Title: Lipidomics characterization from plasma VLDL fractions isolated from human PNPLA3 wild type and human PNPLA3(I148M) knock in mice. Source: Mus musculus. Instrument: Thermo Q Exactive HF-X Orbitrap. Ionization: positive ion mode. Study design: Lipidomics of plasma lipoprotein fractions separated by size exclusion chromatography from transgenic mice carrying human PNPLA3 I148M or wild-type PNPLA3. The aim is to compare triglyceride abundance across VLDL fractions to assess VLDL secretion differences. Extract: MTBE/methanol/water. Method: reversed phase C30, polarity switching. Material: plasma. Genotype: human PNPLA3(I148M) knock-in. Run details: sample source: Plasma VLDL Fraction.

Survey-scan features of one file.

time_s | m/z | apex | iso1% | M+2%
1418 | 267.1568 | 1.9e5 | - | -
1418 | 339.2505 | 1.5e5 | - | -
1418 | 1072.0623 | 1.4e5 | - | -
1418 | 281.2337 | 1.3e5 | - | -
1418 | 689.6444 | 1.3e5 | - | -
1419 | 408.3323 | 1.7e5 | - | -
1419 | 232.1654 | 1.6e5 | - | -
1419 | 283.0703 | 1.4e5 | - | -
1420 | 432.2807 | 1.9e5 | - | -
1421 | 725.6881 | 2.9e5 | - | -
1421 | 341.1569 | 2.3e5 | - | -
1421 | 279.1576 | 2.2e5 | - | -
1421 | 255.2179 | 2.2e5 | - | -
1421 | 533.5411 | 2.0e5 | - | -
1421 | 547.2890 | 1.8e5 | - | -
1421 | 263.1115 | 1.7e5 | - | -
1421 | 277.2021 | 1.7e5 | - | -
1421 | 936.8950 | 1.7e5 | - | -
1421 | 332.1488 | 1.6e5 | - | -
1421 | 291.2539 | 1.5e5 | - | -
1421 | 378.3208 | 1.4e5 | - | -
1422 | 339.1390 | 4.3e5 | - | -
1422 | 313.1982 | 1.6e5 | - | -
1423 | 304.1211 | 1.8e5 | - | -
1423 | 549.4819 | 1.3e5 | - | -
1424 | 321.2643 | 2.0e5 | - | -
1424 | 830.7102 | 1.8e5 | - | -
1424 | 224.8867 | 1.7e5 | - | -
1424 | 257.1360 | 1.6e5 | - | -
1424 | 275.1465 | 1.3e5 | - | -
1425 | 686.4395 | 1.8e5 | - | -
1425 | 266.1475 | 2.3e5 | - | -
1425 | 937.0055 | 1.7e5 | - | -
1425 | 225.2072 | 1.5e5 | - | -
1425 | 367.1708 | 1.2e5 | - | -
1426 | 408.3323 | 1.9e5 | - | -
1426 | 361.2329 | 1.5e5 | - | -
1427 | 248.1354 | 2.5e5 | - | -
1427 | 262.0503 | 2.5e5 | - | -
1427 | 271.1764 | 1.6e5 | - | -
1427 | 295.1757 | 1.6e5 | - | -
1427 | 322.2717 | 1.3e5 | - | -
1428 | 240.1706 | 2.1e5 | - | -
1428 | 218.1082 | 1.6e5 | - | -
1428 | 216.1457 | 1.5e5 | - | -
1428 | 281.2334 | 1.5e5 | - | -
1429 | 313.1983 | 1.8e5 | - | -
1429 | 209.1649 | 1.6e5 | - | -
1430 | 551.2409 | 3.1e5 | - | -
1430 | 205.0748 | 1.7e5 | - | -
1430 | 522.5092 | 1.5e5 | - | -
1430 | 475.3938 | 1.4e5 | - | -
1430 | 1071.9395 | 1.3e5 | - | -
1430 | 211.0966 | 1.3e5 | - | -
1431 | 320.2559 | 2.0e5 | - | -
1431 | 407.3346 | 1.7e5 | - | -
1431 | 440.3140 | 1.7e5 | - | -
1431 | 305.1574 | 1.5e5 | - | -
1431 | 310.1122 | 1.4e5 | - | -
1432 | 332.1490 | 2.1e5 | - | -
1432 | 669.6289 | 1.8e5 | - | -
1432 | 270.1559 | 1.7e5 | - | -
1432 | 329.1569 | 1.7e5 | - | -
1432 | 263.1866 | 1.6e5 | - | -
1433 | 1077.1621 | 1.9e5 | - | -
1433 | 249.1329 | 1.8e5 | - | -
1433 | 293.1722 | 1.5e5 | - | -
1433 | 316.1730 | 1.3e5 | - | -
1434 | 751.6330 | 2.5e5 | - | -
1434 | 477.4785 | 1.8e5 | - | -
1434 | 220.1058 | 1.7e5 | - | -
1434 | 267.1434 | 1.7e5 | - | -
1434 | 228.1457 | 1.5e5 | - | -
1434 | 208.1445 | 1.2e5 | - | -
1435 | 815.7171 | 1.6e5 | - | -
1436 | 469.3934 | 2.1e5 | - | -
1436 | 297.1921 | 1.7e5 | - | -
1437 | 894.8854 | 4.9e5 | 86 | -
1437 | 686.4400 | 1.7e5 | - | -
1437 | 947.9157 | 1.6e5 | - | -
1438 | 229.1048 | 1.6e5 | - | -
1439 | 277.0693 | 1.9e5 | - | -
1439 | 272.1857 | 1.7e5 | - | -
1439 | 264.1812 | 1.4e5 | - | -
1439 | 349.2346 | 1.4e5 | - | -
1439 | 235.1915 | 1.3e5 | - | -
1439 | 325.2599 | 1.7e5 | - | -
1439 | 354.2850 | 1.5e5 | - | -
1439 | 296.1334 | 1.3e5 | - | -
1440 | 376.3186 | 5.6e5 | - | -
1440 | 294.1551 | 1.9e5 | - | -
1440 | 740.7018 | 1.8e5 | - | -
1440 | 263.1867 | 1.8e5 | - | -
1440 | 311.2078 | 1.6e5 | - | -
1440 | 204.1240 | 1.6e5 | - | -
1440 | 257.0704 | 1.2e5 | - | -
1440 | 214.2166 | 1.2e5 | - | -
1441 | 266.1728 | 3.2e5 | - | -
1441 | 787.6878 | 3.0e5 | - | -
1441 | 378.3213 | 1.9e5 | - | -
1441 | 343.2343 | 1.8e5 | - | -
1441 | 214.1802 | 1.8e5 | - | -
1441 | 210.0851 | 1.4e5 | - | -
1442 | 517.2566 | 5.4e5 | - | -
1442 | 748.5240 | 3.1e5 | - | -
1442 | 668.6177 | 1.9e5 | - | -
1442 | 466.3756 | 1.7e5 | - | -
1442 | 1182.1845 | 1.5e5 | - | -
1442 | 267.1437 | 1.4e5 | - | -
1443 | 343.2457 | 2.0e5 | - | -
1443 | 212.1758 | 2.0e5 | - | -
1443 | 475.3935 | 1.9e5 | - | -
1443 | 225.2074 | 1.7e5 | - | -
1443 | 293.2086 | 1.5e5 | - | -
1443 | 233.1009 | 1.5e5 | - | -
1443 | 757.6934 | 1.4e5 | - | -
1444 | 659.6041 | 2.7e5 | - | -
1444 | 288.1301 | 1.5e5 | - | -
1445 | 974.9489 | 2.0e5 | - | -
1445 | 240.1530 | 1.7e5 | - | -
1445 | 413.3236 | 1.5e5 | - | -
1445 | 309.1532 | 1.5e5 | - | -
1445 | 638.6278 | 1.5e5 | - | -
1446 | 321.1663 | 1.3e5 | - | -
1446 | 224.1499 | 1.4e5 | - | -
1447 | 453.3254 | 1.9e5 | - | -
1447 | 369.3502 | 1.8e5 | - | -
1448 | 329.2447 | 1.6e5 | - | -
1448 | 211.1442 | 1.5e5 | - | -
1449 | 1022.1027 | 2.0e5 | - | -
1449 | 830.7103 | 1.8e5 | - | -
1449 | 563.5339 | 1.7e5 | - | -
1449 | 409.3716 | 1.2e5 | - | -
1450 | 217.1197 | 1.8e5 | - | -
1450 | 769.6924 | 1.6e5 | - | -
1450 | 310.1122 | 1.4e5 | - | -
1451 | 381.1495 | 3.0e5 | - | -
1451 | 207.1492 | 2.0e5 | - | -
1451 | 384.3474 | 1.7e5 | - | -
1451 | 666.6033 | 1.5e5 | - | -
1451 | 380.2775 | 1.4e5 | - | -
1451 | 689.6439 | 1.3e5 | - | -
1451 | 565.5378 | 1.2e5 | - | -
1452 | 227.1002 | 3.6e5 | - | -
1452 | 1050.1342 | 1.8e5 | - | -
1452 | 669.6285 | 1.7e5 | - | -
1452 | 547.2891 | 1.6e5 | - | -
1452 | 205.0748 | 1.4e5 | - | -
1453 | 311.2558 | 2.0e5 | - | -
1453 | 361.2329 | 1.9e5 | - | -
1453 | 668.6176 | 1.8e5 | - | -
1453 | 232.1655 | 1.6e5 | - | -
1453 | 1072.0630 | 1.6e5 | - | -
1453 | 453.3979 | 1.5e5 | - | -
1453 | 354.2850 | 1.5e5 | - | -
1453 | 311.2078 | 1.3e5 | - | -
1453 | 365.2292 | 1.3e5 | - | -
1453 | 288.1302 | 1.3e5 | - | -
1453 | 295.1513 | 1.2e5 | - | -
1454 | 268.1021 | 3.1e5 | - | -
1454 | 283.1873 | 2.1e5 | - | -
1454 | 735.6384 | 1.7e5 | - | -
1454 | 218.1081 | 1.6e5 | - | -
1454 | 281.1722 | 1.4e5 | - | -
1454 | 257.1144 | 1.4e5 | - | -
1455 | 277.2021 | 2.1e5 | - | -
1455 | 263.0815 | 2.1e5 | - | -
1455 | 432.2383 | 2.0e5 | - | -
1455 | 408.3323 | 1.8e5 | - | -
1455 | 752.6363 | 1.6e5 | - | -
1455 | 216.1596 | 1.5e5 | - | -
1455 | 286.1342 | 1.5e5 | - | -
1455 | 522.5087 | 1.4e5 | - | -
1455 | 815.7166 | 1.4e5 | - | -
1456 | 278.1601 | 2.3e5 | - | -
1456 | 293.2086 | 1.9e5 | - | -
1456 | 533.5409 | 1.9e5 | - | -
1456 | 563.5339 | 1.7e5 | - | -
1456 | 440.3141 | 1.7e5 | - | -
1456 | 213.1710 | 1.6e5 | - | -
1456 | 549.4824 | 1.3e5 | - | -
1457 | 217.1198 | 1.8e5 | - | -
1457 | 281.2335 | 1.5e5 | - | -
1458 | 453.3253 | 1.9e5 | - | -
1458 | 293.1969 | 1.8e5 | - | -
1458 | 209.1649 | 1.6e5 | - | -
1459 | 948.9302 | 2.9e5 | 59 | -
1459 | 224.8846 | 2.0e5 | - | -
1459 | 228.1456 | 1.7e5 | - | -
1459 | 477.4782 | 1.6e5 | - | -
1459 | 706.5944 | 1.5e5 | - | -
1459 | 276.1568 | 1.5e5 | - | -
1460 | 740.7012 | 1.7e5 | - | -
1460 | 263.1866 | 1.6e5 | - | -
1460 | 349.2344 | 1.3e5 | - | -
1460 | 1007.8644 | 4.3e5 | - | -
1460 | 1154.1532 | 1.9e5 | - | -
1460 | 210.1044 | 1.5e5 | - | -
1461 | 267.1435 | 1.8e5 | - | -
1461 | 271.1764 | 1.7e5 | - | -
1461 | 686.4395 | 1.5e5 | - | -
1462 | 293.1719 | 1.7e5 | - | -
1462 | 229.1047 | 1.4e5 | - | -
1462 | 215.1390 | 1.3e5 | - | -
1463 | 388.2542 | 2.6e5 | - | -
1463 | 361.2331 | 1.5e5 | - | -
1463 | 752.6361 | 1.3e5 | - | -
1464 | 1126.1218 | 2.8e5 | - | -
1464 | 658.5108 | 2.4e5 | - | -
1464 | 224.8870 | 1.6e5 | - | -
1464 | 279.1577 | 1.4e5 | - | -
1465 | 224.1498 | 1.6e5 | - | -
1465 | 249.1332 | 1.6e5 | - | -
1465 | 230.1751 | 1.5e5 | - | -
1465 | 259.1517 | 1.4e5 | - | -
1466 | 245.1361 | 2.4e5 | - | -
1466 | 288.1302 | 1.6e5 | - | -
1466 | 429.3186 | 1.6e5 | - | -
1466 | 211.1691 | 1.4e5 | - | -
1467 | 283.0802 | 3.5e5 | - | -
1467 | 600.4689 | 1.9e5 | - | -
1467 | 725.6884 | 1.7e5 | - | -
1467 | 509.4747 | 1.4e5 | - | -
1467 | 413.3237 | 1.4e5 | - | -
1467 | 392.2877 | 1.4e5 | - | -
1467 | 263.1117 | 1.2e5 | - | -
1467 | 257.1360 | 2.1e5 | - | -
1467 | 686.4395 | 2.0e5 | - | -
1467 | 321.1666 | 1.5e5 | - | -
1468 | 201.1235 | 1.2e5 | - | -
1469 | 273.1311 | 1.4e5 | - | -
1470 | 235.1176 | 2.0e5 | - | -
1470 | 547.2889 | 1.6e5 | - | -
1470 | 257.0704 | 1.4e5 | - | -
1471 | 240.1532 | 1.6e5 | - | -
1471 | 365.1549 | 1.4e5 | - | -
1471 | 638.6280 | 1.4e5 | - | -
1471 | 263.2229 | 1.4e5 | - | -
1472 | 739.5727 | 5.4e5 | - | -
1472 | 1100.0946 | 1.5e5 | - | -
1473 | 722.5895 | 5.6e5 | - | -
1473 | 252.1087 | 1.4e5 | - | -
1473 | 969.8888 | 1.4e5 | - | -
1473 | 577.5702 | 1.4e5 | - | -
1473 | 335.9783 | 1.4e5 | - | -
1473 | 339.2138 | 1.3e5 | - | -
1473 | 798.7209 | 1.3e5 | - | -
1473 | 295.1514 | 1.3e5 | - | -
1474 | 207.0852 | 4.0e5 | - | -
1474 | 1155.1557 | 2.1e5 | - | -
1474 | 214.1801 | 1.6e5 | - | -
1474 | 275.1468 | 1.5e5 | - | -
1474 | 453.3980 | 1.4e5 | - | -
1474 | 726.6114 | 3.1e5 | - | -
1474 | 452.3582 | 2.2e5 | - | -
1474 | 224.8838 | 1.7e5 | - | -
1474 | 341.2298 | 1.6e5 | - | -
1474 | 276.1567 | 1.3e5 | - | -
1475 | 688.6400 | 5.5e5 | - | -
1475 | 744.6742 | 2.3e5 | - | -
1475 | 966.0404 | 1.9e5 | - | -
1475 | 769.6923 | 1.8e5 | - | -
1475 | 1072.0637 | 1.6e5 | - | -
1475 | 361.2329 | 1.5e5 | - | -
1475 | 1050.1333 | 1.4e5 | - | -
1475 | 937.0058 | 1.4e5 | - | -
1476 | 313.1167 | 2.5e5 | - | -
1476 | 668.6175 | 2.3e5 | - | -
1476 | 335.2189 | 1.8e5 | - | -
1476 | 325.2598 | 1.6e5 | - | -
1476 | 323.2442 | 1.5e5 | - | -
1477 | 213.1097 | 4.4e5 | - | -
1477 | 250.1659 | 1.3e5 | - | -
1479 | 301.1262 | 1.9e5 | - | -
1479 | 421.3649 | 1.6e5 | - | -
1479 | 339.2502 | 1.4e5 | - | -
1479 | 309.1534 | 1.4e5 | - | -
1480 | 283.2243 | 3.9e5 | - | -
1480 | 1127.1246 | 2.5e5 | - | -
1480 | 571.4614 | 1.9e5 | - | -
1480 | 208.1696 | 1.2e5 | - | -
1481 | 993.0687 | 3.3e5 | 65 | -
1481 | 215.1755 | 2.2e5 | - | -
1481 | 735.6384 | 1.9e5 | - | -
1481 | 293.1968 | 1.6e5 | - | -
1481 | 205.0748 | 1.4e5 | - | -
1481 | 440.3137 | 1.3e5 | - | -
1481 | 705.5911 | 2.9e5 | - | -
1481 | 231.1202 | 2.7e5 | - | -
1481 | 323.1825 | 2.2e5 | - | -
1481 | 210.0850 | 2.1e5 | - | -
1481 | 432.2383 | 1.9e5 | - | -
1481 | 430.3644 | 1.7e5 | - | -
1481 | 815.7175 | 1.6e5 | - | -
1482 | 1098.0896 | 2.9e5 | - | -
1482 | 217.1197 | 1.5e5 | - | -
1482 | 338.2175 | 1.5e5 | - | -
1482 | 209.1649 | 1.4e5 | - | -
1483 | 276.1068 | 4.2e5 | - | -
1483 | 1070.0577 | 3.5e5 | - | -
1483 | 669.6279 | 1.7e5 | - | -
1483 | 212.1758 | 1.7e5 | - | -
1483 | 275.1467 | 1.6e5 | - | -
1483 | 293.2086 | 1.6e5 | - | -
1483 | 937.0047 | 1.5e5 | - | -
1483 | 1182.1837 | 1.4e5 | - | -
1483 | 393.2976 | 1.3e5 | - | -
1484 | 1155.1568 | 1.8e5 | - | -
1484 | 798.7211 | 1.4e5 | - | -
1484 | 444.1864 | 1.4e5 | - | -
1484 | 284.1969 | 1.3e5 | - | -
1484 | 233.1009 | 1.2e5 | - | -
1485 | 1022.1025 | 2.3e5 | - | -
1485 | 214.2165 | 1.3e5 | - | -
1486 | 547.2890 | 1.7e5 | - | -
1486 | 249.1328 | 1.6e5 | - | -
1487 | 360.3237 | 2.3e5 | - | -
1487 | 765.7198 | 2.1e5 | - | -
1487 | 740.7013 | 1.9e5 | - | -
1487 | 229.1048 | 1.7e5 | - | -
1487 | 321.2643 | 1.7e5 | - | -
1487 | 225.2072 | 1.5e5 | - | -
1487 | 509.4747 | 1.4e5 | - | -
1488 | 443.1831 | 4.7e5 | - | -
1488 | 267.1436 | 1.5e5 | - | -
1488 | 299.2193 | 1.4e5 | - | -
1488 | 725.6880 | 1.7e5 | - | -
1488 | 257.1360 | 1.7e5 | - | -
1488 | 211.1440 | 1.6e5 | - | -
1488 | 217.1358 | 1.2e5 | - | -
1489 | 437.1935 | 2.9e5 | - | -
1489 | 743.6778 | 1.5e5 | - | -
1489 | 321.2035 | 1.4e5 | - | -
1490 | 272.1548 | 3.5e5 | - | -
1490 | 384.3473 | 1.7e5 | - | -
1490 | 381.3404 | 1.6e5 | - | -
1490 | 293.1722 | 1.5e5 | - | -
1490 | 577.5702 | 1.4e5 | - | -
1490 | 1077.1620 | 1.4e5 | - | -
1490 | 706.5943 | 1.3e5 | - | -
1491 | 261.1961 | 2.0e5 | - | -
1491 | 224.1500 | 2.0e5 | - | -
1491 | 266.1475 | 2.0e5 | - | -
1491 | 477.4785 | 1.8e5 | - | -
1491 | 378.3211 | 1.8e5 | - | -
1491 | 252.1812 | 1.8e5 | - | -
1491 | 281.2336 | 1.6e5 | - | -
1491 | 277.2021 | 1.5e5 | - | -
1491 | 257.1142 | 1.4e5 | - | -
1492 | 222.1348 | 1.9e5 | - | -
1492 | 264.1811 | 1.5e5 | - | -
1492 | 288.1302 | 1.4e5 | - | -
1492 | 421.3648 | 1.4e5 | - | -
1493 | 801.4951 | 1.4e5 | - | -
1493 | 311.2078 | 1.4e5 | - | -
1494 | 1099.0932 | 2.9e5 | - | -
1494 | 393.2977 | 1.7e5 | - | -
1495 | 415.2113 | 3.3e5 | - | -
1495 | 989.8626 | 3.1e5 | - | -
1495 | 365.1359 | 2.5e5 | - | -
1495 | 263.1866 | 2.3e5 | - | -
1495 | 210.0851 | 1.9e5 | - | -
1495 | 341.2298 | 1.8e5 | - | -
1495 | 408.3324 | 1.8e5 | - | -
1495 | 533.5408 | 1.7e5 | - | -
1495 | 686.4397 | 1.6e5 | - | -
1495 | 453.3981 | 2.1e5 | - | -
1495 | 340.3323 | 1.9e5 | - | -
1495 | 815.7176 | 1.6e5 | - | -
1495 | 691.6121 | 1.4e5 | - | -
1496 | 1050.1350 | 2.2e5 | - | -
1496 | 238.1915 | 1.8e5 | - | -
1496 | 293.2087 | 1.7e5 | - | -
1496 | 224.1587 | 1.3e5 | - | -
1496 | 701.5827 | 1.1e5 | - | -
1497 | 685.4363 | 3.7e5 | - | -
1497 | 719.6505 | 2.3e5 | - | -
1497 | 419.3150 | 1.7e5 | - | -
1497 | 674.6203 | 1.5e5 | - | -
1497 | 791.6897 | 1.4e5 | - | -
1498 | 413.2661 | 4.7e5 | - | -
1498 | 549.5385 | 1.9e5 | - | -
1498 | 429.3188 | 1.5e5 | - | -
1498 | 225.2074 | 1.4e5 | - | -
1499 | 990.8662 | 2.2e5 | - | -
1499 | 669.6288 | 1.6e5 | - | -
1499 | 830.7104 | 1.6e5 | - | -
1499 | 381.3404 | 1.5e5 | - | -
1499 | 216.1457 | 1.5e5 | - | -
1500 | 409.1983 | 2.6e5 | - | -
1500 | 365.1552 | 1.7e5 | - | -
1500 | 288.2533 | 1.7e5 | - | -
1500 | 563.5337 | 1.5e5 | - | -
1500 | 413.3240 | 1.4e5 | - | -
1500 | 537.5064 | 1.3e5 | - | -
1501 | 709.6135 | 5.5e5 | - | -
1501 | 658.5109 | 2.3e5 | - | -
1501 | 524.3675 | 1.9e5 | - | -
1501 | 297.1923 | 1.6e5 | - | -
1501 | 302.2335 | 1.5e5 | - | -
